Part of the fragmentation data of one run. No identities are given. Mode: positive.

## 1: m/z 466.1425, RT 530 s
Peak m/z	rel_int
137.023	17.7
141.054	4.6
153.018	17.2
153.055	100.0
165.055	25.9
177.055	5.5
201.218	3.8
219.065	3.5
261.077	4.1
287.055	4.7

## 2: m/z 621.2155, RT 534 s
Peak m/z	rel_int
82.039	2.4
95.010	2.8
112.013	4.2
113.021	7.6
157.047	3.7
185.042	26.6
190.060	2.7
201.037	13.1
203.052	9.7
215.067	4.0
217.048	4.4
219.062	5.1
220.070	2.4
231.064	4.5
232.071	100.0
233.078	36.4
251.089	3.4
307.080	3.3
381.117	3.0
388.851	2.6
393.118	3.2
395.133	18.0
407.132	18.4
411.127	19.3
423.652	3.2
459.162	3.5
596.271	2.4
621.218	72.1

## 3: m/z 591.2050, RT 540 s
Peak m/z	rel_int
95.010	3.2
112.012	4.5
113.021	6.6
185.042	29.3
201.037	19.4
202.044	4.6
203.053	10.7
232.071	100.0
233.079	7.6
246.031	3.2
365.122	17.7
381.118	18.6
407.132	17.3
550.705	3.9
591.208	96.5

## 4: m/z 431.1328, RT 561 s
Peak m/z	rel_int
85.018	4.6
207.784	6.3
269.081	100.0

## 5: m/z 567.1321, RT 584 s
Peak m/z	rel_int
85.028	2.9
109.028	4.0
127.039	4.4
153.018	100.0
179.034	2.3
193.050	2.6
195.029	6.2
219.029	4.5
258.995	2.0
261.040	6.0
265.993	2.1
301.072	36.5
319.082	2.9
320.069	21.8
322.046	2.4
414.077	3.3
506.106	3.1
521.123	4.2
534.097	5.2
549.122	11.3

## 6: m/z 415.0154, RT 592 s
Peak m/z	rel_int
112.848	4.8
167.070	13.6
168.995	100.0
203.070	17.4
231.066	10.7

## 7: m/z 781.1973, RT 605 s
Peak m/z	rel_int
153.018	100.0
184.066	17.0
211.878	18.5
305.032	18.3
341.105	27.2
482.733	17.9
601.139	30.2
768.916	18.8

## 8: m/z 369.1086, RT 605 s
Peak m/z	rel_int
121.028	100.0
137.059	6.2
147.043	9.6
164.034	5.8
170.935	3.8
175.039	23.9
204.065	13.3
207.065	17.7
221.044	5.1
232.061	20.6
249.087	35.3
310.072	8.7

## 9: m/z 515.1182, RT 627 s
Peak m/z	rel_int
177.055	9.8
177.182	5.5
190.049	5.6
267.157	8.8
307.134	7.0
353.139	28.4
429.209	36.5
471.221	100.0

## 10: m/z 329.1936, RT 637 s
Peak m/z	rel_int
81.070	9.3
87.001	4.1
91.053	4.7
93.069	12.6
95.085	8.4
119.086	4.1
121.064	12.3
121.100	7.1
125.059	5.6
133.102	6.6
133.909	4.3
149.060	4.4
149.097	4.3
187.148	4.3
197.115	8.1
241.049	3.8
252.726	3.9
255.155	5.5
275.202	6.5
329.193	100.0

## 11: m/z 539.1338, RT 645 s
Peak m/z	rel_int
131.224	3.4
169.898	3.8
173.500	15.3
173.519	12.2
539.134	100.0

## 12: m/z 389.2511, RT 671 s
Peak m/z	rel_int
112.555	4.3
126.414	3.9
131.921	4.4
139.814	5.6
173.499	15.2
173.518	18.8
373.355	4.5
389.251	100.0

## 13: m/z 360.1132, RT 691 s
Peak m/z	rel_int
208.042	10.7
218.105	5.1
234.021	5.7
360.113	100.0

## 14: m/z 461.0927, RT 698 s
Peak m/z	rel_int
120.044	34.6
196.085	48.4
299.091	100.0

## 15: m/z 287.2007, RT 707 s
Peak m/z	rel_int
190.159	100.0
216.175	3.4
218.191	10.0

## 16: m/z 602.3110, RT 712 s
Peak m/z	rel_int
116.016	7.2
162.023	6.7
231.043	15.3
242.121	25.3
277.216	7.3
291.178	4.6
308.204	12.7
309.189	15.7
326.215	24.9
334.220	8.2
335.202	10.6
344.140	28.0
352.230	44.7
409.252	20.1
437.250	5.2
455.258	100.0
527.280	9.6

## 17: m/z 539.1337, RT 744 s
Peak m/z	rel_int
255.065	44.1
255.093	5.8
285.076	87.9
387.087	4.7
399.086	100.0
400.094	88.5
539.132	48.7

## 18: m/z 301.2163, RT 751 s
Peak m/z	rel_int
104.132	4.2
204.154	7.3
204.175	100.0
204.196	4.7
230.191	5.5
232.205	7.4

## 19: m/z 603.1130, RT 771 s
Peak m/z	rel_int
153.018	100.0
301.034	12.0
302.041	5.3
447.675	5.9
571.505	5.7

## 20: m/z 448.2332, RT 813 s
Peak m/z	rel_int
83.049	10.8
137.000	6.2
138.154	4.4
147.117	5.0
155.010	5.7
163.017	4.8
260.992	24.7
265.821	4.8
337.023	100.0
382.969	4.5
393.086	32.7

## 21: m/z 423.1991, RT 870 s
Peak m/z	rel_int
113.908	4.0
119.435	4.0
119.446	3.9
131.197	5.8
166.221	4.6
173.496	7.3
173.516	18.5
298.529	4.6
378.266	24.1
423.199	100.0

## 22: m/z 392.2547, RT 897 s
Peak m/z	rel_int
98.984	9.3
155.010	24.5
293.183	9.1
302.185	9.2
354.141	5.8
369.183	5.7
376.260	100.0

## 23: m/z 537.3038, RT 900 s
Peak m/z	rel_int
399.309	5.0
471.104	4.2
484.850	4.7
537.304	100.0

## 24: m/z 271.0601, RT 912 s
Peak m/z	rel_int
103.034	3.1
116.052	4.1
141.989	3.9
271.060	100.0

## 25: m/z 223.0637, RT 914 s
Peak m/z	rel_int
95.750	20.1
116.400	18.5
169.722	17.6
173.173	19.0
173.507	100.0
178.057	16.6
202.548	17.7

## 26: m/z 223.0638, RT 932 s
Peak m/z	rel_int
94.451	22.6
141.028	23.3
160.659	26.5
173.510	100.0

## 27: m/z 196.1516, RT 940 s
Peak m/z	rel_int
81.000	18.4
81.069	17.6
89.041	3.7
91.057	100.0
93.036	10.3
95.015	11.4
96.995	11.2
105.073	2.6
107.052	8.7
114.073	2.1
117.072	3.1

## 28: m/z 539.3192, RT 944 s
Peak m/z	rel_int
163.815	1.7
203.052	3.7
255.314	2.1
539.318	100.0

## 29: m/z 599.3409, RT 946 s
Peak m/z	rel_int
81.040	3.6
81.070	4.2
99.880	3.6
116.009	3.6
227.052	29.3
245.063	26.4
252.123	4.1
271.042	31.0
278.120	4.3
289.053	21.0
351.287	22.9
435.308	16.8
513.340	91.7
537.344	7.4
555.351	100.0
599.340	45.2

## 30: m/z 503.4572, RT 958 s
Peak m/z	rel_int
123.116	26.0
299.061	6.9
364.320	20.8
430.368	100.0
503.457	20.0

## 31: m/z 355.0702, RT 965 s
Peak m/z	rel_int
91.057	60.3
100.083	3.3
109.101	5.0
121.912	3.7
199.941	3.9
268.979	33.6
285.010	100.0
303.021	17.1
308.901	4.6

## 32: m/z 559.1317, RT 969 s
Peak m/z	rel_int
123.116	22.8
243.193	6.5
255.818	5.8
272.294	6.6
292.002	5.0
366.766	6.0
387.725	5.4
420.385	21.9
478.493	5.5
486.431	76.4
504.579	5.3
513.259	5.7
559.132	100.0

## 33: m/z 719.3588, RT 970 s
Peak m/z	rel_int
147.116	6.1
239.046	7.9
337.024	34.7
383.000	4.3
393.087	40.7
469.118	22.0
525.181	75.2
581.243	100.0

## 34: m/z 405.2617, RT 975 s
Peak m/z	rel_int
212.842	3.1
245.798	3.5
307.097	4.9
405.261	100.0

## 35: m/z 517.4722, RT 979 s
Peak m/z	rel_int
123.116	44.7
378.336	23.3
417.062	3.2
444.384	100.0
517.473	35.2

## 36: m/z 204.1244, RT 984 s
Peak m/z	rel_int
90.947	20.9
93.033	3.7
99.036	4.0
108.958	3.7
111.044	5.2
113.963	61.6
121.028	27.4
121.039	6.4
122.071	4.2
131.974	24.8
136.087	2.9
149.023	100.0
162.101	3.2
164.118	3.5
192.832	2.5

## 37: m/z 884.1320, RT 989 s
Peak m/z	rel_int
96.094	4.5
106.869	4.2
112.081	5.5
125.096	8.2
213.150	5.3
224.093	4.5
267.856	5.3
340.005	100.0
389.067	4.7
688.815	6.0

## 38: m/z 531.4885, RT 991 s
Peak m/z	rel_int
99.945	3.0
109.065	2.9
123.116	32.5
268.276	2.7
360.051	3.0
392.352	32.2
430.406	4.7
458.399	100.0
531.488	33.4

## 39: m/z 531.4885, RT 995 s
Peak m/z	rel_int
123.116	28.9
123.147	3.8
392.352	29.8
452.797	4.8
458.400	100.0
531.488	31.9

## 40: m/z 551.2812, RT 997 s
Peak m/z	rel_int
120.987	4.9
160.982	13.7
202.993	6.4
301.212	23.5
491.258	15.7
533.270	23.3
551.281	100.0

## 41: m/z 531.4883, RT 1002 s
Peak m/z	rel_int
123.116	31.8
220.125	2.1
392.352	25.0
402.822	2.8
430.406	3.0
458.399	100.0
458.474	3.5
531.488	34.7

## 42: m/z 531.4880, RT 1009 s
Peak m/z	rel_int
123.116	30.6
301.704	4.2
392.353	33.7
458.400	100.0
531.488	41.8

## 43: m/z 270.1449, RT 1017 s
Peak m/z	rel_int
80.696	24.8
104.638	24.8
110.357	25.9
123.136	25.0
148.086	58.4
173.503	100.0
230.141	25.8

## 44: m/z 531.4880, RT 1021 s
Peak m/z	rel_int
123.116	30.9
157.970	5.7
392.353	35.1
458.399	100.0
531.488	42.2

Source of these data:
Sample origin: Sorghum bicolor
Instrument: Orbitrap Fusion
This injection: strain: accession PI29; method: HSS T3 reversed-phase LC, positive ESI, Orbitrap Fusion; material: root
Data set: Sorghum Root Metabolomics
Tags: Sorghum, root, plant
